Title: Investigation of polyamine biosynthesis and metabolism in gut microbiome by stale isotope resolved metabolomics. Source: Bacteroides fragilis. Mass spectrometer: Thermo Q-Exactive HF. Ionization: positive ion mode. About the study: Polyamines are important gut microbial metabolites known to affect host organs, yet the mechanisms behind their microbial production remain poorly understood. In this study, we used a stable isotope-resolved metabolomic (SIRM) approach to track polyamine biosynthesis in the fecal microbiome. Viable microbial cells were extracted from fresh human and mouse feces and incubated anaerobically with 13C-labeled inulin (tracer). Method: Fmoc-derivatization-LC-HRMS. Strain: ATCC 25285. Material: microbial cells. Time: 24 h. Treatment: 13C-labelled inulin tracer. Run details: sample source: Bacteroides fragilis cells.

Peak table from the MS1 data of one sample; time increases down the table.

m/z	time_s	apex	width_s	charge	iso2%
245.586	425	1.0e6	10	-	-
534.168	425	8.1e5	8	2	-
417.156	425	2.2e6	12	-	-
205.614	425	1.1e6	13	2	-
163.039	426	7.3e6	15	1	-
88.024	426	1.4e6	8	-	-
254.591	426	1.2e6	9	-	-
256.129	426	1.2e6	13	-	-
452.218	427	7.0e6	12	-	-
228.232	427	3.9e6	10	1	-
412.187	427	2.5e6	13	1	-
466.198	427	1.5e6	12	1	-
290.296	427	8.6e5	16	-	-
108.537	427	8.3e5	89	-	-
232.578	429	1.9e6	10	2	-
139.112	429	1.2e6	15	-	-
530.240	429	9.2e5	11	-	-
349.110	430	1.2e6	13	-	-
355.592	430	9.8e5	13	2	-
364.115	430	4.2e6	16	2	-
212.103	430	3.8e6	10	1	-
244.086	430	3.6e6	11	-	-
468.171	430	2.3e6	10	1	-
548.142	430	1.6e6	14	-	-
551.198	430	1.3e6	9	2	-
226.062	430	1.2e6	13	-	-
176.055	430	8.0e5	12	-	-
132.066	432	2.1e6	13	-	-
88.024	432	1.2e6	4	-	-
130.008	432	8.2e6	8	-	-
348.107	432	6.0e6	15	2	-
678.239	432	5.9e6	20	1	28
102.013	432	5.7e6	7	-	-
244.264	432	4.4e6	9	1	-
354.134	432	3.7e6	12	1	-
146.980	432	2.9e6	115	-	-
675.230	432	2.3e6	13	2	-
114.092	432	2.3e6	53	-	-
118.087	432	1.9e6	13	-	-
402.156	432	1.8e6	11	1	-
339.617	432	1.6e6	12	2	-
186.124	432	1.5e6	11	-	-
244.588	432	1.2e6	11	-	-
217.057	432	1.2e6	11	2	-
464.218	432	1.2e6	21	-	-
686.267	432	1.1e6	10	1	-
332.316	432	1.0e6	9	1	-
169.097	432	9.2e5	10	-	-
262.065	432	9.2e5	10	-	-
694.213	432	8.3e5	18	1	36
452.254	433	5.8e6	10	1	15
101.079	433	1.8e6	53	-	-
474.236	433	9.7e5	12	-	-
255.076	435	1.7e6	10	1	-
259.584	436	1.4e6	11	2	-
336.260	436	8.2e5	12	-	-
397.176	437	8.2e6	20	1	7
130.008	437	7.3e6	4	-	-
102.034	437	6.8e6	7	-	-
111.039	437	6.8e6	8	-	-
431.171	437	6.7e6	12	1	6
480.213	437	6.6e6	12	1	6
161.050	437	3.2e6	124	-	-
82.538	437	2.8e6	10	-	-
195.560	437	2.8e6	9	-	-
356.197	437	1.2e6	9	-	-
304.285	437	1.1e6	10	1	-
242.248	437	9.1e5	10	-	-
185.023	437	8.4e5	31	-	-
375.109	438	4.6e6	11	-	-
371.118	438	2.0e6	10	1	-
502.672	438	1.1e6	7	2	-
367.165	438	8.7e5	12	1	-
89.071	439	1.4e6	10	-	-
130.008	440	6.9e6	4	-	-
398.081	440	2.3e6	12	-	-
204.049	440	2.3e6	13	2	-
370.087	440	1.3e6	11	1	-
376.113	440	9.7e5	11	1	-
333.121	441	1.9e6	11	-	-
106.050	441	1.9e6	12	-	-
328.118	441	1.7e6	12	1	-
213.055	441	1.5e6	15	2	-
150.040	441	9.2e5	11	-	-
192.541	442	8.4e5	10	2	-
383.196	443	2.6e6	13	1	14
331.144	443	1.6e6	9	1	-
255.207	443	9.1e5	11	-	-
558.206	443	8.4e5	9	2	-
372.181	443	1.1e6	10	1	-
394.136	443	8.7e5	7	2	-
239.586	444	3.0e6	11	2	-
88.024	444	1.2e6	9	-	-
451.186	444	8.4e5	12	1	-
130.008	445	6.9e6	9	-	-
251.094	445	6.6e6	10	2	-
226.119	445	6.4e6	11	-	-
482.187	445	3.4e6	10	1	-
82.538	445	2.8e6	10	-	-
200.139	445	1.8e6	10	-	-
444.189	445	1.4e6	10	1	-
183.113	445	8.1e5	10	-	-
344.132	446	4.1e6	9	1	7
320.258	446	1.5e6	8	1	23
355.128	446	1.3e6	9	1	-
100.040	446	1.4e6	12	-	-
389.269	446	8.5e5	11	-	-
276.272	447	9.5e5	9	-	-
325.155	447	1.9e6	10	1	-
236.141	447	1.4e6	10	-	-
319.144	447	1.3e6	8	1	-
353.247	447	9.6e5	10	-	-
523.198	447	8.0e5	11	1	-
316.285	448	7.2e6	10	1	26
218.065	449	1.1e6	22	2	-
337.155	450	2.0e6	10	1	-
376.163	450	2.9e6	13	-	-
115.087	450	1.6e6	10	-	-
284.258	450	1.3e6	13	-	-
159.077	450	8.9e5	10	-	-
201.087	450	8.4e5	13	-	-
158.092	452	5.5e6	10	1	-
670.272	452	1.2e6	10	1	22
579.281	452	9.4e5	12	1	-
514.234	453	8.0e6	11	1	7
590.301	453	7.4e6	10	1	9
130.008	453	6.3e6	2	-	-
276.594	453	3.6e6	10	2	-
84.960	453	1.3e6	21	-	-
318.145	453	1.0e6	11	-	-
102.013	454	5.4e6	33	-	-
258.279	454	2.6e6	10	-	-
88.024	454	1.1e6	4	-	-
511.753	454	8.2e5	12	-	-
98.512	455	3.5e6	40	-	-
94.046	455	2.1e6	23	-	-
113.964	455	2.0e6	149	-	-
110.020	455	1.7e6	31	-	-
102.510	455	1.6e6	17	-	-
91.028	455	9.7e5	22	-	-
82.538	455	2.8e6	4	-	-
145.035	455	1.3e6	100	-	-
390.358	456	3.2e6	10	1	-
457.187	457	5.2e6	11	1	-
315.124	457	3.8e6	11	1	-
362.326	457	8.7e5	8	1	-
423.362	457	8.1e5	24	-	-
137.046	458	2.7e6	10	-	-
97.992	458	1.9e6	52	-	-
118.087	458	1.8e6	19	-	-
154.990	458	1.6e6	29	-	-
943.525	458	9.5e5	11	1	-
257.046	458	8.7e5	8	-	-
718.305	458	5.1e6	8	1	13
735.321	459	3.7e6	10	1	19
439.186	459	8.6e5	10	-	-
318.300	461	3.4e6	10	-	-
644.380	461	9.2e5	8	-	-
171.092	461	2.1e6	10	-	-
81.521	461	1.0e6	8	-	-
208.554	461	8.9e5	10	-	-
199.549	462	1.2e6	7	-	-
420.155	462	1.2e6	11	-	-
302.288	462	9.0e5	9	-	-
211.559	462	8.4e5	10	-	-
286.255	462	3.4e6	12	-	-
412.097	462	2.6e6	10	1	-
79.018	462	2.5e6	72	-	-
384.102	462	2.1e6	7	1	-
238.126	462	1.9e6	10	1	-
603.304	462	1.8e6	7	1	-
627.400	462	1.7e6	8	-	-
286.298	462	1.5e6	12	1	-
611.405	462	1.0e6	7	1	-
220.062	463	2.5e6	8	2	-
414.152	463	9.7e5	8	2	-
264.102	464	4.4e6	8	2	-
252.594	464	2.3e6	8	2	-
100.033	464	9.3e5	27	-	-
284.876	464	8.7e5	11	-	-
120.066	464	5.2e6	10	1	-
602.301	464	4.2e6	8	-	-
733.490	464	4.1e6	9	1	-
268.264	464	3.8e6	12	1	-
211.057	464	3.8e6	9	-	-
256.263	464	3.6e6	12	1	14
82.538	464	2.5e6	12	-	-
508.202	464	2.2e6	8	1	-
149.023	464	1.8e6	26	1	-
298.144	464	1.1e6	9	-	-
287.682	464	9.3e5	9	-	-
628.403	464	8.4e5	8	-	-
191.060	465	6.9e6	8	2	-
342.134	465	4.9e6	10	1	-
130.008	465	4.7e6	9	-	-
182.055	465	2.8e6	7	-	-
164.055	465	2.2e6	10	-	-
367.123	465	2.1e6	7	1	-
332.104	465	2.0e6	6	2	-
385.149	465	1.6e6	6	2	-
368.081	465	1.5e6	8	1	-
88.024	465	1.3e6	14	-	-
649.212	465	8.9e5	7	1	-
361.107	465	8.7e5	5	-	-
139.018	465	8.3e5	9	-	-
202.568	465	8.3e5	9	-	-
120.024	465	5.7e6	7	-	-
344.107	465	3.1e6	8	1	-
303.101	465	2.3e6	5	2	-
569.395	466	3.8e6	8	1	-
286.293	466	3.7e6	11	1	-
286.289	466	2.9e6	10	1	-
226.062	466	1.4e6	6	2	-
333.310	466	1.2e6	10	-	-
571.401	466	1.1e6	5	1	-
312.289	466	1.1e6	9	1	-
735.496	466	1.1e6	8	-	-
290.287	467	7.9e6	12	1	-
411.191	467	5.1e6	16	1	-
306.110	467	3.0e6	6	1	-
179.552	467	1.3e6	5	-	-
591.207	467	1.3e6	5	1	-
372.102	467	9.2e5	9	-	-
240.138	467	3.3e6	11	1	-
192.138	467	9.8e5	11	-	-
190.041	467	9.1e5	7	-	-
106.050	468	3.8e6	10	-	-
310.091	468	1.2e6	6	-	-
304.868	468	8.4e5	8	-	-
583.374	468	1.5e6	8	-	-
605.186	468	1.2e6	6	1	-
397.107	468	8.3e5	8	-	-
680.426	469	1.8e6	7	1	-
455.114	469	1.1e6	5	-	-
532.244	469	8.5e5	9	-	-
115.087	469	3.9e6	3	-	-
189.044	469	3.6e6	9	-	-
285.132	469	3.2e6	9	1	-
516.647	469	1.5e6	6	2	-
208.568	469	1.3e6	7	-	-
209.557	469	9.6e5	6	-	-
228.196	470	7.5e6	14	1	-
383.160	470	6.6e6	9	1	-
622.421	470	6.4e6	7	1	28
381.103	470	3.0e6	12	1	-
501.169	470	1.3e6	12	-	-
691.159	470	1.3e6	12	-	-
417.142	470	1.3e6	7	-	-
441.373	470	1.1e6	7	-	-
317.081	470	1.1e6	8	2	-
633.154	470	1.0e6	7	-	-
401.048	470	9.4e5	8	-	-
666.447	470	8.1e5	3	-	-
198.049	471	6.3e6	12	2	-
358.087	471	2.6e6	11	-	-
300.290	471	2.3e6	11	-	-
386.081	471	2.3e6	8	-	-
619.165	471	2.1e6	5	1	-
685.406	471	1.7e6	9	1	32
368.197	471	1.6e6	10	-	-
572.163	471	1.2e6	5	-	-
345.592	471	1.2e6	12	-	-
186.541	471	1.0e6	12	-	-
173.092	471	1.0e6	11	-	-
222.019	471	8.8e5	19	-	-
487.644	471	8.5e5	5	-	-
514.157	471	8.1e5	6	2	-
116.034	471	5.9e6	3	-	-
78.019	471	4.7e6	3	-	-
411.086	472	1.6e6	7	-	-
543.661	472	1.5e6	6	-	-
298.107	472	1.8e6	10	-	-
455.103	472	1.6e6	14	-	-
315.134	472	1.3e6	6	-	-
320.089	472	1.3e6	9	-	-
523.636	473	5.2e6	13	2	-
159.076	473	4.3e6	9	-	-
593.297	473	2.9e6	16	-	-
494.633	473	2.5e6	11	2	-
524.239	473	2.3e6	11	1	-
672.688	473	1.4e6	8	2	-
677.171	473	1.3e6	10	1	-
470.095	473	1.3e6	14	-	-
401.171	473	1.2e6	12	-	-
375.111	473	1.0e6	9	-	-
640.459	474	7.2e6	10	-	-
394.069	474	5.1e6	9	-	-
339.171	474	2.7e6	13	1	-
682.479	474	2.5e6	8	1	31
450.229	474	2.5e6	14	-	-
120.029	474	2.4e6	12	-	-
543.160	474	2.1e6	7	1	-
722.202	474	1.4e6	7	-	-
465.631	474	9.0e5	7	-	-
453.114	474	8.2e5	15	-	-
179.078	475	4.4e6	6	-	-
469.092	475	4.3e6	15	-	-
179.222	475	1.4e6	2	-	-
294.113	475	8.4e5	8	-	-
178.948	475	8.0e5	7	-	-
730.191	475	7.7e6	9	2	-
641.462	475	2.7e6	10	1	-
194.096	475	1.7e6	9	-	-
672.186	475	1.7e6	8	1	-
217.040	475	1.4e6	18	-	-
723.204	475	1.4e6	8	-	-
195.081	475	1.3e6	15	-	-
594.300	475	1.2e6	18	-	-
611.202	475	1.2e6	6	-	-
602.261	475	1.1e6	7	-	-
473.114	475	1.0e6	12	-	-
554.637	475	9.5e5	5	-	-
107.964	475	8.5e5	15	-	-
541.696	475	8.3e5	5	-	-
390.181	475	8.2e5	11	-	-
470.205	476	5.3e6	12	1	-
749.165	476	3.6e6	11	1	-
272.295	476	2.8e6	10	1	-
76.040	476	2.6e6	12	-	-
733.190	476	2.4e6	10	1	-
579.281	476	1.9e6	10	1	-
395.072	476	1.7e6	8	-	-
179.098	476	1.7e6	3	-	-
731.695	476	1.6e6	9	-	-
178.394	476	1.2e6	10	-	-
773.132	476	1.2e6	10	-	-
353.145	476	1.1e6	9	-	-
309.051	476	1.0e6	13	-	-
199.029	477	3.3e6	147	-	-
226.155	477	3.3e6	9	-	-
392.146	477	3.1e6	19	-	-
101.024	477	2.9e6	10	-	-
209.129	477	2.3e6	9	-	-
212.107	477	2.2e6	9	-	-
735.176	477	2.1e6	13	1	-
291.040	477	1.5e6	14	-	-
273.030	477	1.5e6	9	-	-
486.179	477	1.4e6	6	1	-
158.094	477	1.2e6	10	-	-
199.123	477	1.1e6	9	-	-
545.651	477	1.1e6	9	-	-
775.129	477	8.0e5	8	-	-
707.371	477	4.9e6	7	-	-
256.097	477	4.4e6	9	-	-
374.143	477	4.4e6	11	-	-
133.125	477	1.9e6	12	-	-
551.677	477	1.5e6	9	-	-
730.356	477	1.4e6	13	1	-
746.238	477	1.0e6	13	-	-
487.129	477	8.7e5	11	-	-
312.123	478	7.9e6	13	-	-
351.271	478	1.2e6	10	-	-
355.115	478	1.2e6	9	-	-
351.043	478	8.3e5	12	-	-
98.061	478	5.7e6	10	-	-
304.874	478	2.4e6	7	-	-
544.650	478	2.0e6	9	-	-
171.992	478	1.3e6	16	-	-
231.029	478	1.2e6	17	-	-
207.041	478	8.5e5	15	-	-
459.203	479	7.3e6	8	1	-
253.138	479	3.4e6	10	-	-
598.694	479	2.5e6	9	2	-
708.374	479	1.8e6	7	1	-
296.046	479	1.3e6	10	-	-
228.991	479	1.1e6	12	-	-
255.019	479	9.7e5	10	-	-
522.173	479	9.6e5	12	-	-
691.188	479	8.6e5	11	-	-
134.045	479	7.1e6	12	-	-
398.244	479	3.7e6	12	1	14
180.101	479	3.6e6	6	1	-
362.297	479	3.6e6	14	2	-
175.108	479	2.1e6	10	-	-
88.295	479	2.0e6	9	-	-
218.047	479	1.9e6	17	-	-
88.297	479	1.3e6	9	-	-
174.076	479	8.5e5	3	-	-
624.468	479	8.3e5	13	-	-
209.557	479	8.1e5	6	-	-
443.160	480	5.0e6	10	-	-
205.075	480	2.6e6	10	2	-
551.176	480	2.5e6	9	-	-
313.126	480	1.7e6	12	-	-
545.152	480	1.6e6	10	-	-
344.620	480	1.5e6	6	-	-
393.149	480	1.4e6	12	-	-
366.042	480	1.4e6	3	-	-
722.704	480	1.3e6	11	-	-
549.712	480	1.3e6	5	2	-
413.165	480	1.1e6	13	-	-
558.223	480	1.0e6	10	-	-
206.539	481	3.0e6	17	-	-
216.584	481	2.9e6	7	2	-
622.457	481	2.5e6	10	1	-
195.008	481	1.3e6	6	-	-
995.407	481	1.2e6	9	-	-
548.249	481	1.2e6	6	2	-
472.221	481	1.0e6	11	-	-
513.108	481	8.3e5	12	-	-
